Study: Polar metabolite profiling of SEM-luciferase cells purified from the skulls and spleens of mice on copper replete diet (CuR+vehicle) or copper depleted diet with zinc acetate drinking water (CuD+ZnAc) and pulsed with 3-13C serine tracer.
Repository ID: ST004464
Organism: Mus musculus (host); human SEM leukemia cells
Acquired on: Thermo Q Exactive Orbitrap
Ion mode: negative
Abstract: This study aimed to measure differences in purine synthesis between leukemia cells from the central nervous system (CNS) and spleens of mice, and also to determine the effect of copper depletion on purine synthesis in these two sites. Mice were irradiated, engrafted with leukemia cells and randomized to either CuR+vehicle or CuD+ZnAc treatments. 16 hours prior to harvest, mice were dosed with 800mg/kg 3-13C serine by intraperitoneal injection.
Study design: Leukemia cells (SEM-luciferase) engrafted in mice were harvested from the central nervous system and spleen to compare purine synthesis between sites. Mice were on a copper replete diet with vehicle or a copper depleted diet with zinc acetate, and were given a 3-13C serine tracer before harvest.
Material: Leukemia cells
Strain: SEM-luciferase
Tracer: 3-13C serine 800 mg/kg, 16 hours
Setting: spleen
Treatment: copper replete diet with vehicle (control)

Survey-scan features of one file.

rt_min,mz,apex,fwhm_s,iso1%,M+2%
6.70,106.996,4.8e6,34,-,-
6.76,94.981,1.3e7,39,-,-
6.78,142.999,3.8e6,10,-,-
6.80,363.039,5.1e6,24,15,-
6.82,367.070,3.4e6,10,13,-
6.84,195.051,1.2e7,21,7,-
6.84,337.059,1.0e7,17,12,-
6.84,355.053,5.2e6,25,15,4
6.85,173.010,3.2e7,32,7,-
6.85,289.996,1.5e7,27,7,1
6.89,94.981,1.1e7,7,-,-
6.89,339.075,3.3e6,21,14,-
6.91,163.025,1.4e8,22,6,1
6.91,165.041,5.1e7,10,5,1
6.91,103.004,3.3e7,19,4,1
6.91,320.999,6.3e6,19,-,-
6.91,245.044,4.2e6,21,9,-
6.91,316.992,3.6e6,20,15,-
6.93,278.057,1.4e7,20,-,-
6.93,306.052,1.3e7,20,-,-
6.93,309.064,1.3e7,19,11,-
6.93,327.058,4.1e6,20,13,-
6.95,135.030,2.6e8,22,5,1
6.95,279.054,5.7e7,21,8,2
6.95,307.049,5.2e7,20,10,-
6.95,308.068,3.2e6,19,-,-
6.97,335.044,4.2e7,21,12,-
6.97,334.048,1.0e7,21,-,-
7.03,128.036,5.3e6,25,-,-
7.11,129.020,1.8e7,21,-,-
7.11,339.058,3.7e6,24,15,-
7.13,115.004,5.0e6,7,-,-
7.18,115.004,1.0e7,3,-,-
7.18,96.970,7.2e6,6,-,-
7.24,309.047,7.0e6,15,13,-
7.24,281.052,4.6e6,13,10,-
7.26,103.004,9.6e6,9,-,-
7.26,87.009,5.6e6,69,-,-
7.26,94.981,5.4e6,9,-,-
7.30,96.970,1.2e7,13,-,-
7.30,319.049,3.5e6,18,13,-
7.32,145.006,3.8e6,17,-,-
7.36,145.008,1.2e7,13,-,-
7.36,219.051,3.3e6,29,13,-
7.39,291.037,2.8e7,14,13,3
7.39,337.042,5.5e6,28,14,-
7.39,161.010,5.4e6,24,9,-
7.39,249.026,3.7e6,59,-,-
7.39,321.047,3.7e6,28,-,-
7.41,145.015,1.8e9,18,6,-
7.41,115.004,5.2e7,21,4,1
7.41,180.991,2.4e7,18,6,33
7.41,144.007,5.2e6,25,-,-
7.43,87.009,1.0e7,10,-,-
7.43,71.014,4.9e6,20,-,-
7.45,214.997,6.6e6,18,7,-
7.45,144.968,3.8e6,13,-,-
7.47,147.019,1.9e7,17,7,-
7.47,145.009,1.3e7,15,-,-
7.47,145.022,4.6e6,17,-,-
7.51,129.020,2.1e7,23,-,-
7.51,255.048,6.4e6,17,12,-
7.53,128.036,7.4e6,45,-,-
7.53,175.017,5.8e6,8,-,-
7.53,94.925,3.2e6,24,-,-
7.55,142.999,3.0e7,21,6,3
7.55,135.030,1.8e7,9,-,-
7.55,99.009,6.4e6,44,10,-
7.55,92.928,4.9e6,23,-,-
7.55,182.010,3.7e6,55,-,-
7.57,226.997,6.4e7,26,7,33
7.57,208.986,1.5e7,31,7,37
7.57,323.063,5.9e6,29,15,-
7.57,278.999,4.7e6,11,-,-
7.57,226.013,3.8e6,33,10,33
7.59,96.970,1.6e7,7,-,-
7.59,231.052,5.7e6,10,12,-
7.59,118.051,5.3e6,14,-,-
7.61,129.020,2.4e7,9,-,-
7.61,242.080,6.4e6,17,12,-
7.61,98.967,5.3e6,38,-,-
7.64,96.970,1.4e7,14,-,-
7.64,292.073,7.6e6,16,12,37
7.64,94.981,5.1e6,6,-,-
7.66,365.055,5.4e6,20,-,-
7.68,195.051,3.3e6,15,-,-
7.70,165.041,1.6e8,14,5,1
7.70,94.981,8.2e6,3,-,-
7.72,339.075,2.5e7,10,11,24
7.72,338.079,6.3e6,10,-,-
7.74,129.020,1.9e7,6,-,-
7.74,349.060,8.6e6,22,14,-
7.74,87.009,5.7e6,12,-,-
7.76,318.097,4.3e6,14,15,-
7.78,331.073,2.5e7,28,15,4
7.78,171.007,5.4e6,14,-,-
7.80,334.077,6.4e6,31,-,-
7.82,257.982,1.2e7,29,15,10
7.82,88.041,5.7e6,17,6,-
7.82,265.057,4.7e6,17,12,-
